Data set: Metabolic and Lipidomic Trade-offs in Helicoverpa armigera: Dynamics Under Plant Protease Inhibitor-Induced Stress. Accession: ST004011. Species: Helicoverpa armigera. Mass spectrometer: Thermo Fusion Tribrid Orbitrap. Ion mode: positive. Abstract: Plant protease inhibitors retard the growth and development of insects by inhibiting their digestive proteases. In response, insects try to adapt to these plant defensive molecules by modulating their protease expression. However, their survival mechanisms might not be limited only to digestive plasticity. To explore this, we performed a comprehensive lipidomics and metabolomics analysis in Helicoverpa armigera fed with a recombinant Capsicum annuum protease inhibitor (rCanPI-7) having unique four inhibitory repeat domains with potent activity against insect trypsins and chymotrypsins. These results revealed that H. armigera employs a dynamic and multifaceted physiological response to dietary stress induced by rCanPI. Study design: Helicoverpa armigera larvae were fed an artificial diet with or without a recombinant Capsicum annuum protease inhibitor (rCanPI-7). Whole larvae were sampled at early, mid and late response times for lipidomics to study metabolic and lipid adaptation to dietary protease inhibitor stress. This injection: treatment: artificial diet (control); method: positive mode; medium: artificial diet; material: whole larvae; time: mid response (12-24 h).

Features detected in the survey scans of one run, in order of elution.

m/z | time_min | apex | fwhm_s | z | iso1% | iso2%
576.277 | 2.96 | 8.4e4 | 16 | - | - | -
641.494 | 2.96 | 6.2e4 | 11 | - | - | -
848.594 | 2.96 | 6.1e4 | 9 | - | - | -
805.638 | 2.96 | 5.6e4 | 12 | 1 | 43 | -
926.615 | 2.96 | 4.9e4 | 11 | - | - | -
518.820 | 2.96 | 4.9e4 | 12 | - | - | -
497.303 | 2.96 | 4.6e4 | 12 | - | - | -
790.267 | 2.96 | 4.4e4 | 16 | - | - | -
983.627 | 2.96 | 4.2e4 | 16 | - | - | -
603.296 | 2.96 | 3.9e4 | 18 | - | - | -
1105.634 | 2.96 | 3.8e4 | 14 | - | - | -
651.442 | 2.96 | 3.4e4 | 11 | - | - | -
1013.648 | 2.99 | 8.2e5 | 11 | 1 | 50 | -
586.305 | 2.99 | 7.0e5 | 16 | 1 | 27 | 9
496.316 | 2.99 | 5.5e5 | 12 | 1 | 29 | -
781.638 | 2.99 | 2.2e5 | 11 | 1 | 52 | -
654.293 | 2.99 | 2.0e5 | 12 | 1 | 22 | -
973.620 | 2.99 | 1.7e5 | 12 | 1 | 55 | -
313.271 | 2.99 | 1.5e5 | 18 | 1 | 23 | -
497.318 | 2.99 | 1.3e5 | 12 | - | - | -
303.214 | 2.99 | 1.0e5 | 14 | - | - | -
722.280 | 2.99 | 7.9e4 | 18 | - | - | -
1081.635 | 2.99 | 7.4e4 | 9 | - | - | -
489.813 | 2.99 | 6.4e4 | 18 | - | - | -
648.276 | 2.99 | 5.7e4 | 18 | - | - | -
602.279 | 2.99 | 5.5e4 | 12 | - | - | -
890.604 | 2.99 | 4.8e4 | 14 | - | - | -
800.478 | 2.99 | 4.0e4 | 9 | - | - | -
540.374 | 2.99 | 3.9e4 | 14 | - | - | -
444.402 | 2.99 | 3.7e4 | 18 | - | - | -
1034.646 | 2.99 | 3.7e4 | 12 | - | - | -
374.257 | 2.99 | 3.5e4 | 11 | - | - | -
851.680 | 3.01 | 1.6e5 | 11 | 1 | 51 | -
496.371 | 3.01 | 1.1e5 | 12 | - | - | -
847.547 | 3.01 | 6.1e4 | 38 | - | - | -
746.558 | 3.01 | 6.1e4 | 30 | - | - | -
716.263 | 3.01 | 4.7e4 | 18 | - | - | -
482.402 | 3.01 | 4.7e4 | 28 | - | - | -
414.319 | 3.01 | 4.5e4 | 14 | - | - | -
307.309 | 3.01 | 4.2e4 | 20 | - | - | -
415.423 | 3.04 | 1.2e5 | 52 | 1 | 25 | -
378.332 | 3.04 | 9.3e4 | 16 | 1 | 28 | -
325.196 | 3.04 | 5.6e4 | 12 | - | - | -
390.355 | 3.04 | 5.3e4 | 14 | - | - | -
842.638 | 3.04 | 4.6e4 | 7 | - | - | -
496.273 | 3.04 | 4.5e4 | 7 | - | - | -
790.584 | 3.04 | 3.6e4 | 30 | - | - | -
356.340 | 3.07 | 1.4e5 | 7 | - | - | -
288.920 | 3.07 | 1.0e5 | 32 | - | - | -
526.428 | 3.07 | 5.7e4 | 23 | - | - | -
852.531 | 3.07 | 3.8e4 | 11 | - | - | -
402.355 | 3.10 | 4.3e5 | 14 | 1 | 27 | -
372.345 | 3.10 | 1.6e5 | 16 | - | - | -
314.340 | 3.10 | 8.7e4 | 12 | - | - | -
356.333 | 3.10 | 7.3e4 | 14 | - | - | -
399.356 | 3.10 | 6.6e4 | 11 | - | - | -
831.553 | 3.10 | 6.3e4 | 18 | - | - | -
421.337 | 3.10 | 4.4e4 | 9 | - | - | -
577.865 | 3.10 | 3.4e4 | 23 | - | - | -
924.597 | 3.10 | 3.4e4 | 9 | - | - | -
331.222 | 3.13 | 3.4e4 | 9 | - | - | -
423.272 | 3.13 | 3.3e4 | 25 | - | - | -
894.599 | 3.13 | 3.3e4 | 7 | - | - | -
399.269 | 3.16 | 3.2e5 | 11 | - | - | -
429.267 | 3.16 | 1.9e5 | 12 | 1 | 24 | -
776.568 | 3.16 | 5.0e4 | 11 | - | - | -
565.241 | 3.16 | 4.9e4 | 7 | - | - | -
407.285 | 3.19 | 9.0e5 | 14 | 1 | 24 | -
344.350 | 3.19 | 5.1e4 | 14 | - | - | -
840.568 | 3.22 | 3.1e5 | 18 | 1 | 44 | -
846.544 | 3.22 | 2.0e5 | 14 | - | - | -
520.327 | 3.22 | 1.8e5 | 5 | - | - | -
748.296 | 3.22 | 1.6e5 | 27 | - | - | -
476.272 | 3.22 | 1.4e5 | 14 | - | - | -
326.340 | 3.22 | 1.3e5 | 14 | - | - | -
621.329 | 3.22 | 1.2e5 | 20 | - | - | -
386.360 | 3.22 | 1.1e5 | 16 | - | - | -
742.278 | 3.22 | 1.1e5 | 21 | - | - | -
732.543 | 3.22 | 8.4e4 | 23 | - | - | -
522.314 | 3.25 | 4.4e5 | 13 | - | - | -
791.999 | 3.25 | 4.2e5 | 14 | 2 | 119 | -
839.000 | 3.25 | 3.4e5 | 14 | 2 | 103 | -
680.308 | 3.25 | 3.4e5 | 22 | 1 | 26 | -
606.305 | 3.25 | 2.7e5 | 14 | - | - | -
667.510 | 3.25 | 2.4e5 | 18 | - | - | -
1063.664 | 3.25 | 2.3e5 | 11 | 1 | 58 | -
928.631 | 3.25 | 2.3e5 | 11 | - | - | -
522.404 | 3.25 | 1.8e5 | 20 | - | - | -
602.293 | 3.25 | 1.5e5 | 16 | - | - | -
674.291 | 3.25 | 1.4e5 | 18 | - | - | -
566.390 | 3.25 | 1.4e5 | 20 | - | - | -
999.634 | 3.25 | 1.4e5 | 13 | 1 | 77 | -
1095.159 | 3.25 | 1.2e5 | 11 | 2 | 129 | -
920.614 | 3.25 | 1.1e5 | 14 | - | - | -
310.308 | 3.25 | 7.5e4 | 14 | - | - | -
862.539 | 3.25 | 6.6e4 | 25 | - | - | -
347.314 | 3.25 | 4.8e4 | 25 | - | - | -
328.319 | 3.28 | 7.5e5 | 16 | 1 | 24 | -
344.314 | 3.28 | 7.2e5 | 18 | 1 | 26 | -
522.323 | 3.28 | 6.7e5 | 16 | 1 | 30 | -
1133.666 | 3.28 | 4.8e5 | 14 | 1 | 71 | 22
877.695 | 3.28 | 3.4e5 | 13 | 1 | 56 | -
522.396 | 3.28 | 3.0e5 | 11 | - | - | -
522.303 | 3.28 | 2.0e5 | 16 | - | - | -
496.358 | 3.28 | 1.6e5 | 20 | - | - | -
1019.599 | 3.28 | 1.5e5 | 14 | 1 | 47 | -
830.549 | 3.28 | 1.3e5 | 36 | - | - | -
803.999 | 3.28 | 1.3e5 | 11 | - | - | -
851.679 | 3.28 | 1.3e5 | 14 | - | - | -
835.992 | 3.28 | 1.1e5 | 9 | - | - | -
828.003 | 3.28 | 9.8e4 | 11 | 2 | 156 | -
628.295 | 3.28 | 9.7e4 | 20 | - | - | -
865.658 | 3.28 | 8.8e4 | 14 | 1 | 54 | -
688.517 | 3.28 | 8.0e4 | 34 | - | - | -
357.348 | 3.28 | 5.2e4 | 14 | - | - | -
523.331 | 3.31 | 6.4e5 | 16 | - | - | -
1066.181 | 3.31 | 6.1e5 | 11 | - | - | -
975.635 | 3.31 | 4.3e5 | 11 | 1 | 40 | -
525.911 | 3.31 | 4.3e5 | 16 | - | - | -
518.830 | 3.31 | 4.0e5 | 16 | - | - | -
1044.656 | 3.31 | 3.9e5 | 13 | 2 | 164 | -
1081.653 | 3.31 | 2.8e5 | 11 | 1 | 52 | 28
353.350 | 3.31 | 2.7e5 | 20 | 1 | 24 | -
1089.640 | 3.31 | 2.4e5 | 7 | - | - | -
1052.639 | 3.31 | 2.1e5 | 5 | 2 | 74 | -
544.835 | 3.31 | 2.1e5 | 14 | - | - | -
1054.684 | 3.31 | 1.9e5 | 9 | 2 | 128 | -
997.617 | 3.31 | 1.9e5 | 13 | - | - | -
783.983 | 3.31 | 1.8e5 | 11 | 2 | 75 | -
644.491 | 3.31 | 1.4e5 | 21 | - | - | -
1053.675 | 3.31 | 1.3e5 | 11 | 2 | 65 | -
1090.141 | 3.31 | 1.3e5 | 13 | - | - | -
1021.616 | 3.31 | 1.2e5 | 14 | - | - | -
519.823 | 3.31 | 1.2e5 | 11 | - | - | -
1087.134 | 3.31 | 1.1e5 | 7 | - | - | -
825.992 | 3.31 | 1.1e5 | 13 | 2 | 133 | -
791.965 | 3.31 | 1.0e5 | 11 | - | - | -
833.669 | 3.31 | 9.3e4 | 13 | - | - | -
834.487 | 3.31 | 8.8e4 | 11 | - | - | -
1011.627 | 3.31 | 8.5e4 | 9 | - | - | -
991.666 | 3.31 | 8.1e4 | 9 | - | - | -
1045.615 | 3.34 | 8.5e5 | 14 | 1 | 55 | 17
959.604 | 3.34 | 6.0e5 | 11 | 1 | 51 | 16
1055.646 | 3.34 | 5.6e5 | 13 | 2 | 85 | -
522.389 | 3.34 | 3.8e5 | 16 | - | - | -
794.974 | 3.34 | 2.6e5 | 13 | 2 | 84 | -
1042.639 | 3.34 | 1.9e5 | 11 | 2 | 81 | -
828.534 | 3.34 | 1.9e5 | 32 | 1 | 37 | -
1099.673 | 3.34 | 1.8e5 | 9 | - | - | -
1031.647 | 3.34 | 1.7e5 | 9 | - | - | -
873.496 | 3.34 | 1.3e5 | 16 | - | - | -
668.513 | 3.34 | 1.3e5 | 16 | - | - | -
705.417 | 3.34 | 1.2e5 | 11 | - | - | -
1085.627 | 3.34 | 9.8e4 | 11 | - | - | -
280.653 | 3.34 | 9.6e4 | 16 | - | - | -
1042.609 | 3.34 | 6.2e4 | 11 | - | - | -
312.324 | 3.37 | 8.5e5 | 30 | 1 | 25 | -
1034.621 | 3.37 | 1.6e5 | 9 | 2 | 90 | -
1024.134 | 3.37 | 1.6e5 | 11 | - | - | -
828.967 | 3.37 | 1.6e5 | 11 | 2 | 52 | -
981.586 | 3.37 | 1.5e5 | 11 | - | - | -
436.279 | 3.37 | 7.7e4 | 11 | - | - | -
1039.601 | 3.37 | 6.8e4 | 13 | - | - | -
1061.588 | 3.37 | 6.5e4 | 9 | - | - | -
844.528 | 3.37 | 6.5e4 | 25 | - | - | -
844.599 | 3.40 | 1.2e5 | 16 | 1 | 53 | -
677.457 | 3.40 | 1.0e5 | 27 | - | - | -
524.268 | 3.43 | 3.8e5 | 37 | - | - | -
346.329 | 3.43 | 3.7e5 | 30 | 1 | 22 | -
293.246 | 3.43 | 1.9e5 | 20 | 1 | 24 | -
358.329 | 3.43 | 1.8e5 | 16 | 1 | 29 | -
842.584 | 3.43 | 1.1e5 | 25 | - | - | -
728.230 | 3.43 | 6.1e4 | 30 | - | - | -
593.259 | 3.43 | 5.1e4 | 25 | - | - | -
823.953 | 3.43 | 3.9e4 | 12 | - | - | -
600.465 | 3.46 | 1.4e5 | 32 | - | - | -
388.340 | 3.46 | 1.1e5 | 12 | - | - | -
870.614 | 3.46 | 9.4e4 | 11 | 1 | 45 | -
862.962 | 3.46 | 4.5e4 | 14 | - | - | -
738.267 | 3.46 | 3.8e4 | 27 | - | - | -
410.321 | 3.46 | 3.6e4 | 9 | - | - | -
398.360 | 3.49 | 6.9e4 | 20 | - | - | -
845.532 | 3.49 | 3.9e4 | 25 | - | - | -
311.247 | 3.49 | 3.4e4 | 20 | - | - | -
444.365 | 3.52 | 5.3e5 | 14 | 1 | 26 | -
344.350 | 3.52 | 3.2e5 | 16 | 1 | 25 | -
556.438 | 3.52 | 1.7e5 | 30 | 1 | 34 | -
448.336 | 3.52 | 5.9e4 | 18 | - | - | -
449.275 | 3.55 | 7.1e4 | 18 | - | - | -
523.270 | 3.55 | 7.0e4 | 9 | - | - | -
291.230 | 3.55 | 5.8e4 | 18 | - | - | -
456.377 | 3.55 | 4.2e4 | 21 | - | - | -
277.214 | 3.58 | 6.9e5 | 20 | 1 | 23 | -
331.222 | 3.58 | 5.4e5 | 23 | 1 | 25 | -
954.646 | 3.58 | 2.3e5 | 12 | 1 | 40 | -
354.298 | 3.58 | 1.2e5 | 23 | 1 | 29 | -
347.196 | 3.58 | 1.0e5 | 20 | - | - | -
890.617 | 3.58 | 9.5e4 | 11 | 1 | 46 | -
980.616 | 3.58 | 8.2e4 | 14 | 1 | 62 | -
786.975 | 3.58 | 7.5e4 | 12 | - | - | -
